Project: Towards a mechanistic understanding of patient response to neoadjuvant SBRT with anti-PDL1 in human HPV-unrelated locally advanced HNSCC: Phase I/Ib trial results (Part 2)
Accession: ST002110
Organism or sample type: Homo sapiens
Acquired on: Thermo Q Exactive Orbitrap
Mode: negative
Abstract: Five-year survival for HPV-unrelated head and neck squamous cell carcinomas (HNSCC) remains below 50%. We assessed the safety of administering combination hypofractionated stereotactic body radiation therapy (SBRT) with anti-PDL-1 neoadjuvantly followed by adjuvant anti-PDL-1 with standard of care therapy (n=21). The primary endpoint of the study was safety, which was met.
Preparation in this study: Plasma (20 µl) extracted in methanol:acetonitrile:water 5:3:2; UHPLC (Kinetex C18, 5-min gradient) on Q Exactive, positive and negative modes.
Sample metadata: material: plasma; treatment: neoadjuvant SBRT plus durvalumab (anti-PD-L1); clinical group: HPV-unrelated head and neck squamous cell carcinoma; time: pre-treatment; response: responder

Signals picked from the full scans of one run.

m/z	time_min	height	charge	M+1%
299.802	1.57	2.4e4	-	-
211.921	1.57	1.2e4	-	-
105.959	1.57	6.9e3	-	-
206.871	1.57	6.4e3	-	-
89.034	1.57	5.0e3	-	-
147.019	1.57	4.9e3	-	-
118.013	1.58	8.0e3	-	-
325.818	1.58	6.9e3	-	-
123.038	1.58	6.0e3	-	-
151.014	1.58	5.9e3	-	-
230.982	1.58	5.0e3	-	-
171.019	1.59	9.0e3	-	-
66.016	1.59	6.3e3	-	-
86.023	1.60	1.9e5	-	-
193.910	1.60	5.5e4	-	-
116.034	1.60	5.0e4	-	-
206.861	1.60	5.0e4	-	-
174.889	1.60	3.8e4	-	-
101.034	1.60	3.7e4	-	-
73.039	1.60	2.8e4	-	-
90.932	1.60	2.5e4	-	-
188.985	1.60	2.2e4	-	-
163.951	1.60	2.1e4	-	-
69.016	1.60	1.7e4	-	-
196.910	1.60	1.4e4	-	-
177.967	1.60	1.4e4	-	-
131.035	1.60	1.4e4	-	-
227.916	1.60	1.2e4	-	-
156.040	1.60	1.1e4	-	-
142.025	1.60	1.1e4	-	-
309.823	1.60	9.8e3	-	-
159.040	1.60	8.3e3	-	-
191.056	1.60	7.4e3	-	-
162.838	1.60	6.8e3	-	-
112.050	1.60	6.8e3	-	-
96.027	1.60	6.0e3	-	-
197.807	1.61	6.6e4	-	-
195.810	1.61	4.6e4	-	-
199.804	1.61	2.9e4	-	-
192.964	1.61	2.0e4	-	-
207.941	1.61	1.7e4	-	-
136.039	1.61	9.8e3	-	-
220.960	1.61	9.5e3	-	-
234.975	1.61	8.8e3	-	-
140.001	1.61	8.6e3	-	-
137.054	1.61	7.1e3	-	-
130.013	1.61	6.3e3	-	-
177.077	1.61	6.1e3	-	-
109.014	1.61	5.9e3	-	-
108.027	1.61	5.6e3	-	-
177.041	1.61	5.5e3	-	-
128.009	1.61	5.5e3	-	-
107.925	1.61	4.9e3	-	-
203.936	1.61	5.3e3	-	-
241.217	1.64	6.6e3	-	-
123.030	1.64	6.0e3	-	-
218.949	1.65	8.3e3	-	-
116.078	1.65	6.8e3	-	-
119.034	1.66	4.6e3	-	-
114.055	1.66	6.1e3	-	-
216.900	1.66	6.1e3	-	-
242.943	1.67	9.8e4	-	-
102.955	1.67	7.1e4	-	-
100.003	1.67	6.1e4	-	-
76.986	1.67	4.7e4	-	-
117.054	1.67	4.5e4	-	-
152.045	1.67	3.4e4	-	-
192.928	1.67	2.6e4	-	-
155.045	1.67	2.6e4	-	-
180.972	1.67	1.8e4	-	-
282.936	1.67	1.6e4	-	-
85.998	1.67	1.2e4	-	-
182.056	1.67	1.1e4	-	-
221.957	1.67	1.0e4	-	-
88.011	1.67	9.4e3	-	-
96.044	1.67	9.2e3	-	-
101.974	1.67	8.7e3	-	-
324.946	1.67	7.6e3	-	-
206.980	1.67	7.4e3	-	-
149.060	1.67	7.2e3	-	-
240.981	1.67	6.8e3	-	-
167.045	1.67	6.8e3	-	-
270.975	1.67	6.8e3	-	-
296.953	1.67	6.8e3	-	-
332.945	1.67	6.5e3	-	-
208.939	1.67	6.5e3	-	-
113.979	1.67	5.8e3	-	-
221.946	1.67	5.7e3	-	-
189.006	1.67	5.3e3	-	-
183.926	1.68	4.0e4	-	-
191.945	1.68	1.1e4	-	-
119.946	1.68	7.8e3	-	-
346.993	1.68	6.6e3	-	-
116.042	1.68	6.2e3	-	-
189.931	1.68	5.3e3	-	-
189.966	1.68	5.1e3	-	-
128.009	1.68	4.5e3	-	-
137.034	1.69	4.1e4	-	-
194.923	1.69	1.1e4	-	-
175.951	1.69	8.3e3	-	-
